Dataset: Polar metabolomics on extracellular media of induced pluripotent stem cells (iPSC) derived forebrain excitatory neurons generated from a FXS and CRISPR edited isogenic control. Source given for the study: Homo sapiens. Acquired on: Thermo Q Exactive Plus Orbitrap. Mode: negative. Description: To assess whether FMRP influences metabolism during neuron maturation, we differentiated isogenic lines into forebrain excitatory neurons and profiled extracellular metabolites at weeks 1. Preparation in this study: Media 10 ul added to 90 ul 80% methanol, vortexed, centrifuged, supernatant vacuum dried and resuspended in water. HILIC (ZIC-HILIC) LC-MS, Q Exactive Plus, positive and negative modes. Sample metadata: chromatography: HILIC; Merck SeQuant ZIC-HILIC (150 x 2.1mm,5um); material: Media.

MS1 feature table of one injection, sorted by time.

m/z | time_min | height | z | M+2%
117.019 | 15.44 | 1.1e5 | - | -
165.018 | 15.44 | 3.6e4 | - | -
269.116 | 15.44 | 3.6e4 | - | -
160.892 | 15.46 | 4.0e4 | - | -
117.020 | 15.51 | 1.1e5 | - | -
94.037 | 15.51 | 4.3e4 | - | -
116.923 | 15.51 | 4.2e4 | - | -
207.088 | 15.51 | 4.1e4 | - | -
229.073 | 15.51 | 3.6e4 | - | -
201.089 | 15.51 | 3.4e4 | - | -
231.089 | 15.51 | 3.4e4 | - | -
215.068 | 15.51 | 3.3e4 | - | -
163.050 | 15.51 | 3.3e4 | - | -
107.024 | 15.54 | 3.3e5 | - | -
111.019 | 15.54 | 2.9e5 | - | -
162.078 | 15.54 | 8.3e4 | - | -
143.035 | 15.54 | 8.1e4 | - | -
134.071 | 15.54 | 7.7e4 | - | -
212.094 | 15.54 | 7.6e4 | - | -
185.046 | 15.54 | 7.1e4 | - | -
104.024 | 15.54 | 6.3e4 | - | -
229.084 | 15.54 | 5.9e4 | - | -
84.019 | 15.54 | 5.6e4 | - | -
178.073 | 15.54 | 5.3e4 | - | -
149.054 | 15.54 | 5.3e4 | - | -
94.040 | 15.54 | 5.2e4 | - | -
188.093 | 15.54 | 5.1e4 | - | -
147.055 | 15.54 | 4.8e4 | - | -
212.057 | 15.54 | 4.5e4 | - | -
79.029 | 15.54 | 4.4e4 | - | -
115.014 | 15.54 | 4.0e4 | - | -
168.077 | 15.54 | 3.8e4 | - | -
218.104 | 15.54 | 3.8e4 | - | -
120.971 | 15.54 | 3.5e4 | - | -
119.035 | 15.54 | 3.5e4 | - | -
164.057 | 15.54 | 3.4e4 | - | -
126.019 | 15.54 | 3.3e4 | - | -
95.060 | 15.56 | 3.4e4 | - | -
121.028 | 15.58 | 2.2e5 | - | -
74.992 | 15.58 | 1.5e5 | - | -
76.969 | 15.61 | 3.3e5 | - | -
108.032 | 15.61 | 3.4e4 | - | -
80.964 | 15.63 | 3.1e5 | - | -
116.931 | 15.63 | 4.2e4 | - | -
199.133 | 15.63 | 3.3e4 | - | -
94.003 | 15.66 | 1.6e5 | - | -
117.020 | 15.66 | 1.1e5 | - | -
76.003 | 15.66 | 5.1e4 | - | -
141.030 | 15.66 | 3.7e4 | - | -
203.093 | 15.68 | 7.9e4 | - | -
172.051 | 15.68 | 7.6e4 | - | -
169.051 | 15.68 | 6.6e4 | - | -
148.062 | 15.68 | 5.8e4 | - | -
170.046 | 15.68 | 5.3e4 | - | -
188.954 | 15.68 | 4.8e4 | - | -
126.030 | 15.68 | 4.3e4 | - | -
146.046 | 15.68 | 4.3e4 | - | -
123.030 | 15.68 | 4.2e4 | - | -
197.083 | 15.68 | 4.0e4 | - | -
174.041 | 15.68 | 3.8e4 | - | -
192.077 | 15.68 | 3.6e4 | - | -
182.056 | 15.68 | 3.6e4 | - | -
126.935 | 15.70 | 3.2e5 | - | -
118.004 | 15.70 | 5.1e4 | - | -
182.047 | 15.70 | 5.0e4 | - | -
220.084 | 15.70 | 3.9e4 | - | -
234.100 | 15.70 | 3.8e4 | - | -
172.070 | 15.70 | 3.7e4 | - | -
116.932 | 15.75 | 4.0e4 | - | -
126.935 | 15.80 | 2.8e5 | - | -
116.923 | 15.80 | 4.0e4 | - | -
135.894 | 15.80 | 3.9e4 | - | -
117.020 | 15.83 | 1.1e5 | - | -
146.046 | 15.83 | 4.0e4 | - | -
164.065 | 15.83 | 3.9e4 | - | -
115.920 | 15.83 | 3.8e4 | - | -
156.894 | 15.83 | 3.6e4 | - | -
76.969 | 15.85 | 3.0e5 | - | -
128.034 | 15.87 | 1.8e5 | - | -
146.965 | 15.90 | 2.3e5 | - | -
104.024 | 15.90 | 5.8e4 | - | -
116.931 | 15.90 | 4.3e4 | - | -
116.924 | 15.90 | 3.3e4 | - | -
104.034 | 15.95 | 3.5e4 | - | -
91.930 | 15.95 | 3.3e4 | - | -
80.964 | 15.97 | 3.2e5 | - | -
118.050 | 15.99 | 1.5e5 | - | -
241.084 | 15.99 | 7.1e4 | - | -
232.084 | 15.99 | 6.4e4 | - | -
158.071 | 15.99 | 6.4e4 | - | -
223.073 | 15.99 | 4.7e4 | - | -
186.067 | 15.99 | 4.2e4 | - | -
160.070 | 15.99 | 4.0e4 | - | -
192.919 | 15.99 | 3.8e4 | - | -
215.068 | 15.99 | 3.8e4 | - | -
178.073 | 15.99 | 3.6e4 | - | -
93.000 | 15.99 | 3.5e4 | - | -
156.894 | 16.04 | 3.4e4 | - | -
121.028 | 16.07 | 2.2e5 | - | -
116.931 | 16.07 | 3.9e4 | - | -
155.035 | 16.09 | 7.6e4 | - | -
163.039 | 16.09 | 3.4e4 | - | -
218.104 | 16.09 | 3.3e4 | - | -
181.072 | 16.09 | 3.3e4 | - | -
118.050 | 16.16 | 1.5e5 | - | -
170.046 | 16.16 | 4.5e4 | - | -
212.057 | 16.16 | 4.3e4 | - | -
104.034 | 16.19 | 3.7e4 | - | -
136.051 | 16.26 | 3.3e5 | - | -
99.008 | 16.29 | 3.4e4 | - | -
119.035 | 16.31 | 3.3e4 | - | -
117.020 | 16.41 | 1.2e5 | - | -
136.039 | 16.41 | 4.1e4 | - | -
